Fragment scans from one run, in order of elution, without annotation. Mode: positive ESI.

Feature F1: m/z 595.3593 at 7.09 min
(180.105, 100.0)
(470.273, 64.6)
(595.357, 55.4)
(345.186, 49.6)
(471.278, 33.1)
(303.175, 20.8)
(346.187, 16.9)
(181.108, 15.8)
(344.175, 15.4)
(126.091, 11.9)

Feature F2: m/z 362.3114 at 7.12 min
(362.310, 100.0)
(270.246, 96.1)
(91.057, 24.9)
(271.247, 12.8)
(244.113, 8.7)
(226.147, 8.0)
(150.096, 7.9)
(300.239, 7.3)
(240.143, 7.0)
(266.926, 7.0)

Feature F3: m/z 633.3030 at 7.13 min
(285.164, 100.0)
(464.226, 90.7)
(446.216, 67.1)
(180.105, 57.4)
(311.144, 55.8)
(166.087, 38.2)
(299.144, 34.0)
(465.226, 28.9)
(447.217, 24.0)
(347.164, 20.8)

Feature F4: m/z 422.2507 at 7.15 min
(130.067, 100.0)
(168.105, 40.2)
(180.104, 28.7)
(295.148, 12.2)
(293.190, 10.4)
(131.071, 8.9)
(108.082, 7.0)
(255.152, 6.6)
(150.094, 5.4)
(169.109, 4.6)

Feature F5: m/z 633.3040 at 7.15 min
(287.182, 100.0)
(180.104, 98.0)
(285.165, 96.3)
(299.144, 60.1)
(464.230, 54.8)
(446.217, 50.3)
(301.160, 47.2)
(466.240, 46.9)
(313.161, 42.2)
(311.142, 39.6)

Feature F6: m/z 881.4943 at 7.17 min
(464.225, 100.0)
(589.314, 48.2)
(465.228, 28.1)
(881.499, 22.5)
(590.318, 15.1)
(466.230, 8.3)
(756.410, 8.3)
(180.105, 7.1)
(155.072, 6.0)
(303.176, 5.6)

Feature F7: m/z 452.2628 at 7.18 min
(160.078, 100.0)
(161.081, 14.4)
(180.104, 11.7)
(130.067, 11.0)
(168.104, 9.5)
(132.083, 6.4)
(293.189, 3.0)

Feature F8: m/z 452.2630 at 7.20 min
(160.079, 100.0)
(161.082, 13.8)
(130.068, 13.6)
(180.104, 10.6)
(168.105, 9.8)
(132.082, 6.6)
(131.072, 2.0)
(325.159, 2.0)

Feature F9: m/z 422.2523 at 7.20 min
(130.068, 100.0)
(168.105, 49.0)
(180.105, 34.7)
(255.155, 19.0)
(295.150, 18.8)
(131.071, 12.8)
(293.193, 8.0)
(108.083, 6.8)
(169.109, 6.5)
(297.168, 5.1)

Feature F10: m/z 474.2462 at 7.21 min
(315.174, 100.0)
(474.245, 64.8)
(149.098, 59.7)
(202.088, 59.6)
(180.104, 53.9)
(160.080, 35.8)
(165.094, 32.5)
(187.148, 28.3)
(327.177, 26.9)
(203.091, 26.6)

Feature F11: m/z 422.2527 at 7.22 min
(130.068, 100.0)
(168.104, 43.7)
(180.105, 34.0)
(295.148, 14.5)
(131.070, 10.7)
(150.095, 9.5)
(255.153, 9.1)
(293.191, 8.0)
(108.082, 7.0)
(169.108, 6.5)

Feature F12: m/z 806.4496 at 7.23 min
(180.105, 100.0)
(514.293, 27.4)
(305.193, 20.4)
(222.080, 15.5)
(155.074, 10.6)
(210.116, 10.3)
(389.177, 9.2)
(515.275, 7.7)
(210.079, 7.4)
(760.449, 6.0)

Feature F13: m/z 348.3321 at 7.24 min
(348.333, 100.0)
(256.267, 58.9)
(149.072, 40.2)
(175.090, 37.6)
(91.058, 27.2)
(146.062, 25.4)
(130.066, 22.8)
(123.057, 20.7)
(257.273, 20.7)
(285.210, 20.4)

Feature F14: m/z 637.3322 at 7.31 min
(345.151, 100.0)
(346.153, 27.5)
(180.104, 21.5)
(347.155, 4.7)
(181.108, 3.9)
(315.175, 3.0)
(637.339, 2.5)
(305.189, 2.3)
(168.106, 2.2)
(287.174, 2.0)

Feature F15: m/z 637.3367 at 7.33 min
(345.151, 100.0)
(346.153, 23.7)
(180.105, 22.5)
(315.174, 4.4)
(347.158, 3.2)
(305.191, 2.7)
(317.151, 2.1)

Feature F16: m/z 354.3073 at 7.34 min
(236.242, 100.0)
(135.119, 31.2)
(237.246, 24.4)
(95.088, 17.7)
(107.089, 16.6)
(121.104, 15.1)
(124.116, 11.6)
(123.123, 11.2)
(149.134, 10.5)
(140.146, 8.9)

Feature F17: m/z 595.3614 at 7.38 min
(180.106, 100.0)
(303.176, 22.2)
(181.108, 10.3)
(470.274, 6.7)
(304.178, 4.1)
(345.187, 3.7)
(124.078, 3.6)
(305.190, 2.6)
(471.277, 2.5)

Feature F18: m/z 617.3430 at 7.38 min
(313.157, 100.0)
(202.087, 61.2)
(325.158, 51.1)
(315.172, 42.0)
(617.341, 32.0)
(314.158, 17.2)
(203.089, 12.7)
(326.161, 10.5)
(180.102, 9.1)
(316.178, 8.5)

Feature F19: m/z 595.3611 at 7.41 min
(180.105, 100.0)
(303.176, 24.1)
(181.108, 10.7)
(470.273, 5.7)
(304.179, 4.4)
(305.189, 3.2)
(345.186, 2.9)
(124.078, 2.3)

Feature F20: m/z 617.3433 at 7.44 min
(315.173, 100.0)
(202.087, 81.8)
(313.158, 48.8)
(327.174, 29.0)
(325.158, 23.4)
(617.343, 20.7)
(148.077, 16.3)
(316.178, 14.5)
(203.090, 11.9)
(180.105, 10.5)

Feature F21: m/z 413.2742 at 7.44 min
(413.273, 100.0)
(130.069, 27.1)
(145.101, 26.1)
(149.134, 24.9)
(411.256, 22.9)
(107.087, 18.5)
(154.104, 17.3)
(303.236, 17.1)
(159.116, 16.6)
(119.087, 16.0)

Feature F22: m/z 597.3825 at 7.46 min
(180.109, 100.0)
(181.110, 40.2)
(305.194, 24.1)
(126.094, 6.9)
(306.196, 5.4)
(303.177, 4.3)
(182.111, 3.4)
(138.094, 2.9)

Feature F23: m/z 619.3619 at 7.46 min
(315.175, 100.0)
(202.088, 64.2)
(327.176, 30.1)
(316.178, 20.8)
(619.360, 20.2)
(148.076, 16.8)
(180.105, 14.0)
(203.091, 7.1)
(328.178, 6.3)
(313.159, 4.7)

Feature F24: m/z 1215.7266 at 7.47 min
(619.362, 100.0)
(315.175, 39.0)
(620.365, 38.5)
(327.176, 20.0)
(621.366, 7.6)
(316.178, 7.1)
(202.088, 6.3)
(617.345, 5.6)
(328.177, 3.8)

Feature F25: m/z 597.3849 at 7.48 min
(180.110, 100.0)
(181.110, 51.6)
(305.194, 27.6)
(126.094, 8.5)
(306.196, 6.0)
(182.111, 4.1)
(138.094, 3.8)
(303.177, 3.1)
(120.083, 2.1)

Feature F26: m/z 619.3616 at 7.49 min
(315.175, 100.0)
(202.088, 70.7)
(327.175, 28.8)
(316.178, 21.0)
(619.360, 17.9)
(148.077, 16.5)
(180.106, 13.2)
(203.091, 6.5)
(328.178, 6.1)
(349.151, 2.7)

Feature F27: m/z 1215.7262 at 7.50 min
(619.361, 100.0)
(315.175, 42.8)
(620.364, 38.4)
(327.175, 24.0)
(316.178, 8.1)
(202.088, 7.8)
(621.365, 7.5)
(617.344, 4.6)
(328.177, 4.3)
(618.346, 2.4)

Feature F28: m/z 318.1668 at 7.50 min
(180.106, 100.0)
(206.052, 82.9)
(224.065, 49.6)
(181.109, 31.3)
(242.072, 20.5)
(138.092, 17.4)
(159.116, 17.0)
(121.090, 15.6)
(194.120, 15.6)
(163.076, 15.5)

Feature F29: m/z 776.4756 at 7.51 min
(180.106, 100.0)
(484.291, 77.2)
(485.293, 26.2)
(359.204, 24.9)
(181.108, 12.7)
(305.191, 11.9)
(303.177, 6.5)
(360.206, 5.9)
(486.296, 4.8)
(306.197, 2.4)

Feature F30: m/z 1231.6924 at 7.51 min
(635.324, 100.0)
(510.239, 56.3)
(636.324, 47.4)
(1231.687, 43.0)
(155.073, 24.5)
(511.243, 21.9)
(349.152, 19.3)
(456.228, 17.7)
(633.311, 12.4)
(637.331, 11.0)

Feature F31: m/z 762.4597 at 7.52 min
(180.105, 100.0)
(470.274, 86.7)
(345.188, 37.5)
(471.276, 23.1)
(305.194, 17.5)
(181.108, 10.3)
(166.089, 7.6)
(346.191, 7.1)
(472.280, 5.5)
(303.175, 4.3)

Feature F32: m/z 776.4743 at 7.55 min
(180.105, 100.0)
(484.290, 88.7)
(485.292, 28.7)
(359.203, 24.2)
(305.191, 13.2)
(181.108, 12.5)
(303.176, 6.7)
(486.295, 5.7)
(360.207, 4.2)
(155.072, 3.0)

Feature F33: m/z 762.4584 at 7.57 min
(180.105, 100.0)
(470.274, 75.7)
(345.186, 35.5)
(471.276, 28.2)
(181.108, 16.0)
(305.193, 14.7)
(346.191, 7.9)
(166.089, 7.4)
(472.280, 4.8)
(155.072, 4.3)

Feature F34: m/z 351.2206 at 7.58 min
(351.222, 100.0)
(179.145, 47.6)
(159.124, 28.6)
(270.109, 20.3)
(227.187, 20.1)
(173.136, 19.4)
(180.148, 18.1)
(349.283, 17.2)
(145.099, 16.4)
(321.977, 16.2)

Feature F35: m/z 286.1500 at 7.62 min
(201.059, 100.0)
(143.052, 32.4)
(135.047, 30.9)
(171.047, 27.8)
(115.057, 26.0)
(202.062, 13.7)
(286.150, 13.5)
(173.062, 10.1)
(159.047, 7.4)
(151.101, 5.7)

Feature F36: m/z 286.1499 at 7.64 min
(201.058, 100.0)
(135.046, 30.5)
(115.057, 30.1)
(143.052, 28.3)
(171.047, 25.6)
(202.061, 15.8)
(286.149, 11.3)
(173.062, 9.1)
(159.046, 7.6)
(151.101, 4.9)

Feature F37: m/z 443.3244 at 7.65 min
(151.078, 100.0)
(191.109, 22.8)
(152.079, 13.0)
(205.125, 9.6)
(177.095, 6.9)
(206.128, 6.5)
(215.185, 6.1)
(123.084, 5.9)
(145.103, 5.9)
(441.320, 5.8)

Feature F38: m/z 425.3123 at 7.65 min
(208.066, 100.0)
(270.033, 55.0)
(243.048, 52.5)
(176.035, 50.0)
(288.047, 46.8)
(346.056, 44.6)
(290.049, 43.4)
(240.107, 42.5)
(180.102, 40.7)
(151.077, 40.2)

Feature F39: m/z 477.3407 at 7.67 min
(141.068, 100.0)
(477.341, 76.0)
(417.318, 15.0)
(151.078, 10.3)
(142.071, 7.5)
(418.321, 6.3)
(191.110, 4.2)
(165.093, 4.1)
(149.096, 3.9)
(475.356, 3.5)

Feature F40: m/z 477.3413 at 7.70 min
(141.068, 100.0)
(477.340, 62.0)
(417.319, 15.8)
(142.071, 9.3)
(418.320, 6.0)
(151.078, 5.8)
(165.095, 4.6)
(149.098, 4.1)
(131.087, 2.5)
(147.120, 2.3)

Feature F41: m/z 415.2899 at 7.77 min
(357.286, 100.0)
(147.118, 43.0)
(135.119, 40.2)
(415.289, 33.7)
(161.136, 31.4)
(358.290, 27.7)
(149.135, 26.7)
(109.103, 23.3)
(175.150, 23.1)
(215.181, 19.7)

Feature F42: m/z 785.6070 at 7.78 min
(357.286, 100.0)
(358.289, 25.1)
(339.274, 15.3)
(375.296, 8.2)
(359.293, 5.0)
(340.278, 3.8)
(135.119, 3.8)
(321.263, 3.1)
(376.299, 3.1)
(161.134, 2.5)

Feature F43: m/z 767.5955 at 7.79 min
(357.285, 100.0)
(358.288, 23.8)
(339.274, 23.5)
(375.293, 6.5)
(376.297, 6.0)
(161.134, 5.6)
(180.105, 5.4)
(247.172, 5.3)
(359.293, 4.5)
(223.175, 4.4)

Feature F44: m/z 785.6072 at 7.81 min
(357.285, 100.0)
(358.287, 31.9)
(373.280, 27.6)
(355.269, 22.6)
(339.274, 16.5)
(309.263, 14.2)
(391.291, 11.3)
(375.297, 11.2)
(374.284, 9.6)
(356.273, 8.1)

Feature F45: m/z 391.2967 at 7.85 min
(309.266, 100.0)
(145.105, 60.2)
(355.272, 50.0)
(199.152, 23.1)
(337.260, 22.3)
(215.184, 20.5)
(201.168, 19.4)
(149.136, 18.9)
(213.168, 18.0)
(310.268, 17.5)

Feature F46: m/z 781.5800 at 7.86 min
(373.284, 100.0)
(355.273, 98.0)
(309.266, 62.4)
(391.295, 42.9)
(374.286, 27.3)
(356.275, 24.2)
(337.261, 21.0)
(310.268, 12.1)
(392.297, 11.8)
(338.263, 5.3)

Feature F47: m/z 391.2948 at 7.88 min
(309.265, 100.0)
(145.104, 68.8)
(355.271, 46.8)
(199.152, 27.3)
(149.136, 23.2)
(215.184, 22.6)
(213.168, 21.2)
(337.259, 21.1)
(310.268, 19.9)
(147.120, 19.2)

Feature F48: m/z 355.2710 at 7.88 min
(145.104, 100.0)
(149.135, 59.5)
(309.262, 58.5)
(119.089, 38.1)
(161.139, 36.3)
(147.119, 35.2)
(213.167, 35.2)
(121.102, 32.0)
(107.088, 31.6)
(189.167, 30.6)

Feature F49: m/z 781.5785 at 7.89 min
(373.282, 100.0)
(355.271, 90.2)
(309.265, 61.8)
(391.292, 40.6)
(374.285, 27.4)
(356.273, 22.6)
(337.259, 18.7)
(310.267, 14.6)
(392.295, 12.6)
(338.264, 6.1)

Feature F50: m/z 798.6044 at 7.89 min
(391.292, 100.0)
(373.282, 95.7)
(413.274, 52.5)
(355.270, 38.6)
(392.295, 31.0)
(309.263, 20.5)
(374.285, 18.9)
(356.272, 13.5)
(409.181, 9.6)
(337.260, 8.9)

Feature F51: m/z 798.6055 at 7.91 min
(391.292, 100.0)
(373.281, 87.1)
(413.275, 60.7)
(355.270, 47.8)
(392.295, 25.6)
(374.284, 19.1)
(309.263, 16.9)
(356.272, 11.5)
(337.259, 9.4)
(409.183, 8.5)

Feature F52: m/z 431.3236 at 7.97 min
(395.301, 100.0)
(137.063, 86.7)
(145.103, 74.6)
(147.119, 72.7)
(427.220, 62.8)
(177.093, 61.4)
(143.088, 58.2)
(269.195, 55.6)
(413.310, 54.5)
(225.167, 53.8)

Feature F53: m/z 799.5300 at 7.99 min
(411.261, 100.0)
(412.264, 22.3)
(413.273, 16.8)
(414.277, 3.0)
(371.266, 2.5)

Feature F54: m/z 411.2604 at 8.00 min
(411.260, 100.0)
(310.264, 1.9)
(105.073, 1.8)
(145.105, 1.5)
(309.261, 1.5)
(356.279, 1.5)
(199.156, 1.5)
(160.120, 1.4)
(147.119, 1.2)
(374.279, 1.2)

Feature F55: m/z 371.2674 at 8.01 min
(268.268, 100.0)
(147.120, 62.3)
(145.104, 26.5)
(269.270, 21.6)
(325.261, 20.9)
(159.120, 18.0)
(199.151, 15.5)
(157.104, 15.0)
(161.137, 13.3)
(133.105, 13.1)

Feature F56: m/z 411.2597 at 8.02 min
(411.260, 100.0)
(155.077, 5.6)
(309.265, 4.6)
(171.127, 4.1)
(107.087, 3.7)
(131.085, 3.7)
(211.155, 3.4)
(356.268, 3.4)
(197.137, 3.4)
(147.117, 3.3)

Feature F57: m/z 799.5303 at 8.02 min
(411.260, 100.0)
(413.275, 53.1)
(412.262, 27.1)
(371.264, 7.9)
(414.279, 7.8)
(391.293, 7.6)
(373.277, 6.1)
(355.269, 4.4)
(389.279, 4.1)
(372.271, 2.8)

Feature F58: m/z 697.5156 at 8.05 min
(413.276, 100.0)
(411.260, 58.7)
(307.230, 40.2)
(414.278, 28.3)
(412.261, 20.4)
(308.235, 7.1)
(415.279, 6.9)
(431.283, 2.6)
(299.183, 2.3)
(180.107, 2.0)

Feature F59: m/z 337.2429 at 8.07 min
(337.243, 100.0)
(335.246, 26.0)
(137.061, 17.2)
(335.220, 16.0)
(187.122, 15.8)
(153.074, 13.3)
(233.039, 13.3)
(121.102, 12.7)
(242.113, 12.4)
(140.110, 12.2)

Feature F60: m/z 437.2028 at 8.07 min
(437.204, 100.0)
(379.290, 17.8)
(107.089, 16.3)
(155.072, 15.5)
(119.089, 12.6)
(168.099, 12.4)
(191.152, 11.1)
(165.095, 10.7)
(399.345, 10.7)
(265.154, 10.5)

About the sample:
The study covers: Homo sapiens, Rattus norvegicus
MS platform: maXis
Preparation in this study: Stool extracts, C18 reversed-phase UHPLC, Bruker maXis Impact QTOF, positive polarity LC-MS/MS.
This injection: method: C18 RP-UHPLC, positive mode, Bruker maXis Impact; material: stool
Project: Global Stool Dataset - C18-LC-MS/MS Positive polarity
